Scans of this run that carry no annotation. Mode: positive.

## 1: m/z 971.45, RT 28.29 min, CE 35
ProductMz    rel_int
=========================
768.68       26
829.20       15
837.84       18
866.80       26
874.33       28
878.52       26
896.00       29
899.52       23
907.58       84
909.71       15
910.63       47
917.44       27
926.20       24
930.31       29
936.42       32
938.13       27
953.43       38
955.29       100

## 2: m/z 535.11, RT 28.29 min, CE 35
ProductMz    rel_int
=========================
359.11       100

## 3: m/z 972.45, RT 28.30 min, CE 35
ProductMz    rel_int
=========================
468.58       56
810.12       69
836.02       100
837.95       27
924.91       44
936.42       93

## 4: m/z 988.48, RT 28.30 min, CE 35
ProductMz    rel_int
=========================
437.65       70
455.40       40
507.43       16
526.17       28
535.36       13
581.13       12
599.55       13
792.65       13
800.76       33
806.53       76
811.66       28
851.69       61
898.18       89
927.69       100
944.56       50
945.58       87
972.91       41
975.27       16

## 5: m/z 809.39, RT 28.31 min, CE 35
ProductMz    rel_int
=========================
226.32       16
492.58       24
663.56       25
678.83       19
680.31       13
681.55       21
697.48       21
714.57       13
746.21       13
749.29       12
753.13       31
764.02       22
780.39       91
781.31       30
791.49       46
792.48       26
793.73       100
798.03       30

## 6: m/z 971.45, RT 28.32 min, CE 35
ProductMz    rel_int
=========================
541.45       30
739.42       31
753.81       41
764.80       35
805.33       29
813.97       33
820.55       49
838.25       36
907.49       100
916.24       39
917.26       82
928.68       40
932.14       42
933.40       53
935.07       92
935.81       66
941.90       37
954.13       62

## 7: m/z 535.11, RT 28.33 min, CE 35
ProductMz    rel_int
=========================
359.09       100

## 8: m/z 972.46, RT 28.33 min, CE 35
ProductMz    rel_int
=========================
586.38       72
908.48       100
953.72       28

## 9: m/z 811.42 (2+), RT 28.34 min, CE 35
ProductMz    rel_int
=========================
308.24       4
666.20       15
680.36       69
722.81       14
723.59       4
727.85       6
736.80       100
737.46       33
788.27       17
788.92       9
793.63       4
1065.43      4
1066.48      8
1164.56      10
1165.49      18
1166.48      7
1221.65      4
1222.51      8

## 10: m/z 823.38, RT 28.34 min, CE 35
ProductMz    rel_int
=========================
303.29       78
385.03       61
401.14       36
420.41       34
470.32       34
496.26       30
539.13       36
585.15       28
615.29       65
661.30       100
685.74       60
711.86       47
770.08       73
773.52       60
777.23       69
796.92       41
798.37       31
804.95       66

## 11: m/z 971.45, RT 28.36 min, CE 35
ProductMz    rel_int
=========================
771.20       38
867.37       35
895.84       31
900.72       30
907.22       82
909.39       32
910.03       41
917.32       41
918.62       37
931.91       53
934.99       75
938.18       100
939.87       40
945.11       45
949.57       35
952.04       35
952.68       30
957.04       38

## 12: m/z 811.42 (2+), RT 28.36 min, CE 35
ProductMz    rel_int
=========================
666.22       11
680.34       50
681.32       3
722.77       11
723.57       4
727.82       4
736.91       100
737.96       4
788.31       12
788.94       8
793.55       7
995.56       4
1066.36      6
1164.52      7
1165.58      18
1166.59      4
1221.52      3
1222.54      8

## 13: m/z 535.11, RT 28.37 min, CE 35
ProductMz    rel_int
=========================
359.05       100

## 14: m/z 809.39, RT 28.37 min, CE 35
ProductMz    rel_int
=========================
492.39       11
632.40       14
633.28       11
646.29       13
680.51       19
681.30       17
697.03       12
727.75       11
744.02       34
763.31       12
764.56       12
780.38       100
781.48       84
790.57       50
791.39       40
793.52       76
794.50       14
797.60       34

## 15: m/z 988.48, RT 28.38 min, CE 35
ProductMz    rel_int
=========================
368.38       11
409.90       37
453.46       22
481.70       18
673.94       42
703.62       15
733.04       11
811.12       87
848.96       55
859.14       57
902.70       49
917.67       63
925.38       29
936.22       100
941.69       64
948.34       54
970.36       10

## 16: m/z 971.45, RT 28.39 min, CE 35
ProductMz    rel_int
=========================
759.94       75
789.55       58
790.99       76
837.58       87
887.57       72
901.70       82
902.94       87
910.13       100
917.22       83
926.54       54
932.99       56
947.34       80
948.54       58
950.51       69
951.25       59
953.64       90
955.24       65
956.39       94

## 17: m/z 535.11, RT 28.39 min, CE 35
ProductMz    rel_int
=========================
359.12       100

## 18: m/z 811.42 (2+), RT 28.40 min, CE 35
ProductMz    rel_int
=========================
666.22       12
666.94       3
680.26       37
680.95       13
722.97       15
736.91       100
737.90       6
788.48       17
793.64       11
995.37       3
1065.43      4
1066.49      5
1164.68      9
1165.49      12
1166.57      5
1221.50      3
1222.53      7
1223.61      3

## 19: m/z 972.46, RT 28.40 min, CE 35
ProductMz    rel_int
=========================
366.78       23
457.09       6
472.85       7
593.64       14
697.26       4
713.66       3
725.27       45
734.36       3
762.44       6
810.66       10
829.35       37
883.36       3
888.55       100
911.92       29
928.37       14
933.67       18
934.47       12
954.44       25

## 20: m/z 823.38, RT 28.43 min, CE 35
ProductMz    rel_int
=========================
459.97       8
523.18       13
574.38       15
603.40       11
607.49       17
629.98       21
630.97       21
643.09       10
661.37       45
710.02       29
730.92       12
748.22       21
759.35       12
767.98       18
772.98       10
795.24       12
800.12       100
800.77       8

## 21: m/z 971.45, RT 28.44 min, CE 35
ProductMz    rel_int
=========================
714.84       46
740.09       20
811.17       100
833.38       25
872.07       40
876.90       22
882.75       47
884.91       25
889.72       30
907.37       27
915.72       25
924.28       25
926.53       53
934.90       22
935.95       35
936.95       36
942.29       29
950.52       29

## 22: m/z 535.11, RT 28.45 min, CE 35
ProductMz    rel_int
=========================
359.09       100

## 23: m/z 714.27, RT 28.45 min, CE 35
ProductMz    rel_int
=========================
360.10       18
561.30       28
611.90       31
684.82       17
685.54       35
691.32       20
693.36       33
695.30       21
697.00       100

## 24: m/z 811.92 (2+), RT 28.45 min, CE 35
ProductMz    rel_int
=========================
666.64       15
680.18       26
680.91       55
722.74       9
723.50       12
728.54       7
736.74       60
737.50       100
788.95       28
794.22       12
1066.52      6
1067.57      6
1164.51      5
1165.51      13
1166.53      19
1167.51      5
1222.66      6
1223.55      10

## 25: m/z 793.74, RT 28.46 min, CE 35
ProductMz    rel_int
=========================
289.22       17
359.98       35
619.44       20
716.06       17
741.54       20
744.56       23
747.34       32
750.84       44
761.67       62
764.47       32
768.81       29
770.82       20
772.33       33
774.48       100
775.31       18
776.27       21
779.30       26
780.10       25

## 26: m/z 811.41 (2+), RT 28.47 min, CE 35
ProductMz    rel_int
=========================
666.23       16
667.01       5
680.33       60
722.83       13
723.46       4
727.81       3
736.80       100
737.53       20
787.78       3
788.53       18
793.66       10
994.58       3
1065.43      4
1066.54      7
1164.44      10
1165.49      18
1166.57      4
1222.56      9

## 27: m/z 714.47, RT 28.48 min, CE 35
ProductMz    rel_int
=========================
359.98       14
561.11       19
638.17       10
643.50       20
685.60       14
691.00       16
695.22       10
697.06       100

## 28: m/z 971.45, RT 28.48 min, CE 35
ProductMz    rel_int
=========================
630.59       54
686.80       40
758.91       39
765.22       49
791.54       32
811.81       35
822.59       33
823.48       44
843.29       36
900.51       42
907.80       57
909.67       98
915.90       46
932.38       100
939.48       34
943.87       42
952.20       30
953.99       80

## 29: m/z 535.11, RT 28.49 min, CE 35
ProductMz    rel_int
=========================
359.11       100

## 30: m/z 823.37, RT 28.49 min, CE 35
ProductMz    rel_int
=========================
373.28       11
547.99       56
579.60       28
585.27       18
603.30       19
625.37       19
629.12       37
633.28       14
679.90       19
685.28       13
703.37       15
742.60       16
764.83       100
768.49       60
778.08       73
793.39       28
805.80       20
814.42       92

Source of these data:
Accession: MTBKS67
